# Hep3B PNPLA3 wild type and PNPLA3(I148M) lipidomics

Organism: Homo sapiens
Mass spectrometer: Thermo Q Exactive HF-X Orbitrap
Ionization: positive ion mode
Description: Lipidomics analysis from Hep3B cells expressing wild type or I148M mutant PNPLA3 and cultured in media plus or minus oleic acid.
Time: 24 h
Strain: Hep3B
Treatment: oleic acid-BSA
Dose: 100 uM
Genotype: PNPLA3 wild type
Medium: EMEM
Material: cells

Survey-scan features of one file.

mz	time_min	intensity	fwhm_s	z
826.5596	11.93	1.6e6	13	-
1594.1769	11.93	7.5e5	9	1
672.5248	11.93	6.6e5	6	-
339.2892	11.95	7.9e6	10	-
794.5933	11.95	3.8e6	9	1
710.5594	11.95	1.3e6	10	-
814.6124	11.95	9.7e5	17	-
685.2034	11.95	9.3e5	20	-
666.6582	11.95	7.9e5	6	-
652.5375	11.95	5.8e5	10	-
341.3050	11.96	3.9e6	10	-
1519.1479	11.96	2.5e6	11	1
777.5631	11.96	2.3e6	8	1
1489.1025	11.96	1.5e6	11	-
1484.0668	11.96	6.9e5	5	-
799.5457	11.96	6.1e5	6	-
367.3205	11.98	5.0e6	10	1
601.5188	11.98	4.4e6	10	-
803.5789	11.98	4.3e6	7	1
1550.1178	11.98	2.2e6	9	1
1508.0709	11.98	2.1e6	7	1
1576.1302	11.98	1.8e6	10	1
563.5034	11.98	1.7e6	8	-
1525.1929	11.98	1.2e6	12	-
807.6374	11.98	1.1e6	15	-
765.5241	11.98	1.0e6	9	-
246.1011	11.98	8.6e5	15	-
932.6184	11.98	8.1e5	14	-
803.8938	11.98	7.3e5	8	-
1545.1658	11.98	5.7e5	10	-
340.2925	11.99	2.2e6	11	-
1512.0975	11.99	2.2e6	9	1
819.5714	11.99	1.5e6	12	-
1559.0884	11.99	1.1e6	10	-
760.3690	11.99	1.0e6	4	-
778.9012	11.99	9.6e5	18	-
1574.1157	11.99	9.2e5	8	1
825.5606	11.99	8.8e5	7	-
1532.0673	12.00	2.8e6	5	1
1514.1134	12.00	2.5e6	14	1
1539.1158	12.00	1.9e6	13	-
1655.1095	12.00	1.4e6	4	1
788.5944	12.00	8.6e5	9	-
703.5414	12.00	6.0e5	15	-
625.5189	12.02	7.8e6	9	1
813.6098	12.02	5.0e6	20	-
1525.0978	12.02	6.4e5	3	-
311.2578	12.02	6.2e5	21	-
1534.0805	12.03	3.9e6	8	1
930.6059	12.03	2.6e6	6	1
653.5501	12.03	2.2e6	6	1
1521.1569	12.03	1.7e6	18	1
911.5625	12.03	1.5e6	9	1
556.4417	12.03	1.0e6	56	-
686.2020	12.03	5.7e5	23	-
628.5379	12.05	3.3e6	10	-
818.5684	12.05	2.2e6	15	-
651.5342	12.05	1.5e6	10	-
848.5550	12.05	8.2e5	31	-
1582.1805	12.05	6.0e5	7	-
1540.1273	12.06	2.3e6	10	1
1578.1438	12.06	1.6e6	11	1
1560.0982	12.06	1.4e6	10	1
1544.1527	12.06	7.0e5	8	-
1553.1327	12.08	1.2e6	23	1
684.2026	12.08	1.2e6	20	-
1564.1280	12.08	7.7e5	10	1
627.5344	12.09	7.8e6	9	-
792.5898	12.09	6.1e6	20	1
1527.1179	12.09	1.4e6	18	1
1498.0816	12.09	1.3e6	11	1
752.5207	12.09	1.0e6	8	-
496.4204	12.09	8.7e5	50	-
571.4608	12.09	7.7e5	26	-
700.6062	12.09	5.8e5	24	-
724.5278	12.11	7.4e6	7	1
832.5826	12.11	6.4e6	34	-
790.5355	12.11	4.2e6	10	1
589.5189	12.11	2.9e6	8	1
512.4155	12.11	1.0e6	23	-
1502.1105	12.11	8.8e5	10	1
1548.0992	12.11	6.5e5	8	1
822.6006	12.12	6.5e6	20	1
716.5581	12.12	5.3e6	19	1
713.6555	12.12	3.1e6	9	-
1332.0806	12.12	1.2e6	8	-
668.6172	12.12	1.1e6	25	-
850.5595	12.12	7.1e5	12	-
692.5586	12.13	4.2e6	22	1
1522.0806	12.13	1.1e6	8	1
776.5176	12.15	2.2e6	5	1
1124.9763	12.15	1.8e6	9	-
1306.0638	12.15	1.3e6	8	1
584.4729	12.15	1.0e6	41	-
1484.0675	12.15	6.4e5	3	1
802.5345	12.15	5.8e5	13	-
264.2685	12.16	4.9e6	7	1
502.4982	12.16	4.3e6	8	1
613.5189	12.16	4.0e6	7	1
1076.0323	12.16	2.3e6	6	1
714.6589	12.16	1.4e6	9	1
282.2790	12.16	1.2e6	9	1
1508.0647	12.16	1.0e6	5	-
1333.0844	12.16	9.9e5	7	-
1313.1074	12.16	8.5e5	7	1
1344.0801	12.16	8.3e5	7	1
1292.0486	12.16	8.0e5	6	1
1113.9869	12.16	7.2e5	3	1
1635.5283	12.16	6.5e5	3	1
490.4983	12.16	6.3e5	8	-
576.4752	12.18	3.2e6	9	1
582.5566	12.18	3.0e6	8	1
482.4051	12.18	1.2e6	24	-
688.5203	12.18	7.6e5	35	-
672.5251	12.18	6.7e5	24	1
1370.0950	12.18	6.7e5	6	1
582.5091	12.19	1.2e6	12	-
227.0702	12.19	1.1e6	48	-
890.6566	12.19	9.8e5	8	1
864.5735	12.19	8.7e5	9	-
1078.7259	12.19	8.7e5	7	1
565.5184	12.19	7.7e5	7	-
1125.9795	12.21	1.3e6	10	1
848.6178	12.21	1.0e6	24	-
639.5345	12.21	7.0e5	10	-
591.5346	12.22	1.8e6	14	-
658.5405	12.22	1.4e6	9	1
693.6865	12.22	8.8e5	9	-
468.3893	12.22	6.1e5	24	-
526.5196	12.22	5.8e5	4	-
667.6131	12.24	1.8e6	29	-
658.5099	12.24	1.5e6	30	-
707.6049	12.24	1.1e6	18	-
841.5754	12.24	9.1e5	11	-
790.5840	12.24	7.4e5	11	-
804.5513	12.24	6.5e5	21	-
901.5788	12.24	6.2e5	9	1
838.5587	12.25	6.4e6	11	1
776.5452	12.25	3.6e6	11	1
918.6064	12.25	2.2e6	6	1
641.5498	12.25	1.5e6	7	1
719.6082	12.25	1.5e6	13	1
886.6320	12.25	1.2e6	13	1
665.6550	12.28	1.9e6	25	-
702.6511	12.28	1.0e6	24	-
718.6455	12.28	9.8e5	30	-
728.5202	12.28	5.7e5	18	1
723.6014	12.29	1.8e6	20	1
745.6560	12.29	1.8e6	14	-
665.5984	12.29	1.3e6	22	1
702.5359	12.29	1.2e6	59	-
657.5927	12.29	1.1e6	17	1
833.6526	12.29	7.8e5	12	1
617.5502	12.29	6.0e5	8	-
313.2731	12.29	5.7e5	6	-
686.6273	12.31	4.3e6	27	-
703.6252	12.31	2.4e6	25	-
526.4312	12.31	1.6e6	38	-
729.6603	12.31	1.6e6	14	1
683.6082	12.31	1.6e6	28	-
644.4940	12.31	8.9e5	55	-
561.4488	12.31	8.0e5	6	-
846.6236	12.31	7.1e5	9	-
681.6502	12.32	4.9e6	27	-
614.4835	12.32	2.1e6	29	1
844.5841	12.32	1.7e6	8	1
613.4801	12.32	9.8e5	6	-
608.5245	12.32	8.2e5	11	1
592.5380	12.32	8.2e5	13	-
742.5733	12.34	1.2e6	19	1
274.2738	12.35	1.6e6	23	-
587.4643	12.35	1.5e6	11	1
684.6115	12.35	9.8e5	16	-
702.6217	12.37	7.3e6	30	-
682.6535	12.37	2.6e6	28	1
833.5862	12.38	3.6e6	33	-
577.5188	12.38	2.7e6	11	1
699.6034	12.38	1.1e6	23	-
708.6089	12.38	6.1e5	18	-
821.5834	12.40	9.7e5	11	-
570.4574	12.41	1.7e6	31	-
586.5167	12.41	1.7e6	6	-
666.6587	12.41	1.0e6	22	-
633.5279	12.41	5.8e5	4	-
795.5699	12.43	5.1e6	35	-
858.5974	12.43	3.5e6	5	1
882.5980	12.43	2.3e6	4	1
632.5247	12.43	7.3e5	5	-
856.5821	12.44	4.4e6	4	1
564.5343	12.44	3.5e6	6	-
744.5892	12.44	2.6e6	8	-
770.5973	12.44	1.2e6	8	-
628.4989	12.44	1.1e6	53	-
757.6206	12.46	3.5e6	5	1
546.5242	12.46	3.3e6	6	-
1569.1648	12.46	2.5e6	4	-
772.5233	12.46	2.1e6	4	-
655.5657	12.46	1.9e6	6	-
1571.1745	12.46	1.8e6	5	-
737.4253	12.46	9.6e5	4	-
778.6065	12.46	8.8e5	4	-
740.4269	12.47	4.2e6	6	-
728.7812	12.47	4.0e6	7	-
932.6214	12.47	3.8e6	7	1
1594.1789	12.47	2.7e6	4	1
1465.1705	12.47	2.6e6	5	1
1518.1415	12.47	2.3e6	4	-
729.7746	12.47	1.9e6	5	-
1596.1891	12.49	3.1e6	5	1
1516.1282	12.49	1.9e6	3	-
1491.1833	12.50	3.0e6	5	1
1502.1149	12.50	2.1e6	8	1
718.5381	12.50	1.8e6	9	-
214.4275	12.52	4.9e6	13	-
798.5397	12.52	2.4e6	15	-
772.0762	12.52	2.3e6	8	-
760.7128	12.53	6.1e6	13	-
906.6059	12.53	3.5e6	6	1
761.1961	12.53	2.4e6	10	-
629.5507	12.54	4.3e6	4	1
765.5994	12.54	2.2e6	13	-
1887.9475	12.54	1.5e6	7	-
1900.9551	12.56	3.7e6	7	1
1531.6502	12.56	2.6e6	7	-
771.5737	12.56	2.1e6	14	-
761.9621	12.56	2.0e6	10	-
767.7734	12.57	4.8e6	13	-
760.2170	12.57	4.4e6	10	-
1900.4536	12.57	4.0e6	3	-
1529.1337	12.59	3.4e6	10	-
1151.8657	12.59	2.9e6	11	-
1544.1561	12.59	2.8e6	13	-
1913.4592	12.59	2.6e6	9	-
302.7916	12.59	1.9e6	13	-
1542.1459	12.59	1.3e6	13	-
760.9711	12.60	5.4e6	14	1
760.7348	12.60	4.4e6	12	-
1913.9598	12.63	2.6e6	5	-
1578.1458	12.65	7.4e6	11	1
755.4774	12.65	5.7e6	13	-
651.5342	12.65	4.2e6	6	1
1926.9697	12.65	2.1e6	5	-
1545.1593	12.65	1.9e6	10	-
781.1789	12.66	3.4e6	9	-
794.1089	12.66	3.0e6	13	-
1164.8756	12.66	2.1e6	9	-
692.5226	12.67	5.3e6	8	-
1569.1629	12.67	2.3e6	5	-
786.2122	12.67	1.7e6	17	-
214.4239	12.69	4.7e6	16	-
787.6719	12.70	6.6e6	16	-
786.7105	12.70	5.8e6	16	1
780.1875	12.72	6.8e6	10	-
793.0930	12.72	6.3e6	10	-
840.5740	12.72	4.4e6	8	1
787.0090	12.72	3.4e6	17	-
693.5249	12.72	2.9e6	4	-
786.1813	12.73	2.9e6	8	1
1571.1790	12.73	2.2e6	16	-
757.5586	12.73	2.1e6	15	-
786.1966	12.75	3.3e6	12	1
785.0850	12.75	2.4e6	7	-
908.6226	12.75	2.4e6	10	-
631.5656	12.76	2.5e6	5	-
1570.1748	12.78	2.4e6	21	-
1652.1782	12.78	1.7e6	5	-
302.7897	12.78	1.7e6	7	-
865.5781	12.79	3.9e6	6	1
786.4659	12.79	3.5e6	7	-
787.7134	12.79	2.6e6	6	-
814.5591	12.79	2.3e6	12	1
1436.0682	12.80	6.7e6	5	1
606.5534	12.80	4.4e6	7	-
740.5201	12.82	3.0e6	8	-
1507.1416	12.83	5.4e6	12	1
1597.1973	12.83	2.9e6	16	-
751.5446	12.83	1.5e6	8	-
1526.1149	12.85	1.3e6	6	-
1000.9004	12.86	1.8e6	16	-
1881.4017	12.88	1.8e6	4	-
1869.8961	12.88	1.2e6	5	-
1510.0846	12.89	2.0e6	5	1
1881.8987	12.89	1.8e6	7	-
1598.2028	12.89	1.8e6	15	-
738.6536	12.91	3.7e6	7	-
750.5250	12.91	3.7e6	8	-
744.9316	12.91	1.4e6	7	-
1860.8784	12.91	1.3e6	5	-
1596.1943	12.92	2.7e6	15	-
764.5428	12.93	2.6e6	10	-
1541.1232	12.95	1.5e6	13	-
832.5825	12.95	1.2e6	4	-
835.6034	12.95	1.2e6	9	-
1534.0873	12.96	1.6e6	4	-
1582.1705	12.96	1.4e6	16	-
1001.9058	12.98	1.4e6	5	-
1562.1155	13.01	6.2e6	11	1
1929.4004	13.01	2.2e6	6	-
1005.8565	13.01	1.9e6	9	-
1917.8978	13.01	1.4e6	6	-
579.5345	13.02	3.4e6	9	1
1920.8783	13.02	3.3e6	5	1
1929.8987	13.02	1.4e6	7	-
1908.8750	13.02	1.3e6	4	2
1502.1163	13.02	1.1e6	10	1
774.5626	13.02	1.0e6	4	-
1920.3743	13.03	4.0e6	5	1
1578.1466	13.03	3.1e6	11	1
1931.8773	13.03	1.9e6	6	1
1917.3969	13.03	1.4e6	7	-
820.5836	13.05	6.8e6	8	1
1558.0946	13.05	6.5e6	8	1
762.3681	13.05	6.2e6	6	-
774.8135	13.05	5.8e6	7	-
763.3589	13.05	3.0e6	6	-
775.8312	13.05	2.9e6	6	-
214.4233	13.05	2.7e6	26	-
659.5429	13.05	2.3e6	12	-
806.5048	13.05	1.6e6	9	-
908.6211	13.05	1.4e6	9	1
1589.1346	13.05	1.3e6	11	-
783.6374	13.05	1.1e6	13	-
341.3048	13.05	9.9e5	8	-
631.5655	13.06	2.5e6	13	-
963.9048	13.08	5.0e6	10	1
1486.0839	13.08	2.4e6	12	1
540.5343	13.09	1.4e6	7	-
721.5497	13.09	9.6e5	7	-
1550.1229	13.09	9.5e5	16	-
839.6248	13.09	9.0e5	12	-
1549.1827	13.09	8.7e5	9	-
755.4791	13.09	7.9e5	9	-
653.5493	13.11	3.3e6	7	1
764.5428	13.11	1.1e6	15	-
1584.1141	13.11	9.3e5	8	1
740.5196	13.11	8.8e5	8	-
786.1851	13.11	7.8e5	10	-
658.5401	13.12	4.7e6	10	-
1580.1616	13.12	3.1e6	16	1
706.5380	13.12	2.7e6	48	-
339.2892	13.12	2.6e6	9	1
761.6691	13.12	1.4e6	6	-
761.5076	13.12	1.4e6	10	-
667.5292	13.12	1.3e6	10	1
767.7697	13.12	9.4e5	11	-
787.0000	13.12	9.1e5	10	-
832.5826	13.14	2.7e6	17	-
1576.1385	13.14	9.9e5	9	1
302.7886	13.14	8.6e5	11	-
864.6386	13.14	7.1e5	6	-
659.5140	13.14	6.8e5	6	-
1544.1564	13.14	6.6e5	14	-
777.5640	13.15	2.8e6	7	1
787.6887	13.15	2.0e6	22	-
537.5352	13.15	1.4e6	22	-
705.4845	13.15	1.0e6	8	-
828.5741	13.15	9.7e5	8	1
732.5907	13.15	8.7e5	4	-
866.5893	13.16	2.4e6	10	1
799.5453	13.16	1.9e6	10	1
689.5121	13.16	1.6e6	7	-
1542.1440	13.16	8.3e5	11	-
1450.0919	13.16	6.9e5	4	-
833.5865	13.18	1.1e6	25	-
804.6216	13.18	1.1e6	26	-
858.5972	13.18	7.4e5	10	-
816.5758	13.19	4.3e6	19	1
786.4419	13.19	8.1e5	17	-
815.6255	13.21	2.4e6	51	-
785.0854	13.21	6.5e5	10	-
713.6556	13.21	6.1e5	65	-
1569.1653	13.21	5.9e5	17	1
787.5185	13.22	1.8e6	22	-
754.6163	13.22	1.8e6	56	-
787.5352	13.22	1.3e6	20	-
551.5039	13.22	7.9e5	11	-
786.7348	13.22	7.4e5	11	-
1526.1137	13.22	5.9e5	11	1
1505.1350	13.24	2.6e6	10	1
550.6284	13.24	2.1e6	11	1
566.5506	13.24	1.7e6	9	1
1552.1335	13.24	9.1e5	17	1
1534.0944	13.24	7.1e5	7	-
1492.1262	13.24	6.3e5	6	-
828.5062	13.24	6.0e5	5	-
1518.1466	13.25	1.2e6	10	-
786.7106	13.25	1.0e6	14	-
752.5589	13.25	9.4e5	8	-
782.6046	13.25	7.1e5	18	-
1335.8499	13.25	7.0e5	6	-
766.5359	13.27	6.4e6	9	1
1488.1011	13.27	3.3e6	6	1
282.2790	13.27	1.7e6	8	-
787.6722	13.27	1.5e6	20	-
753.5516	13.27	1.1e6	7	-
738.6506	13.27	7.0e5	8	-
809.6504	13.28	3.5e6	19	1
1532.1537	13.28	2.0e6	9	1
1148.7665	13.28	1.1e6	7	1
825.6192	13.28	6.5e5	27	-
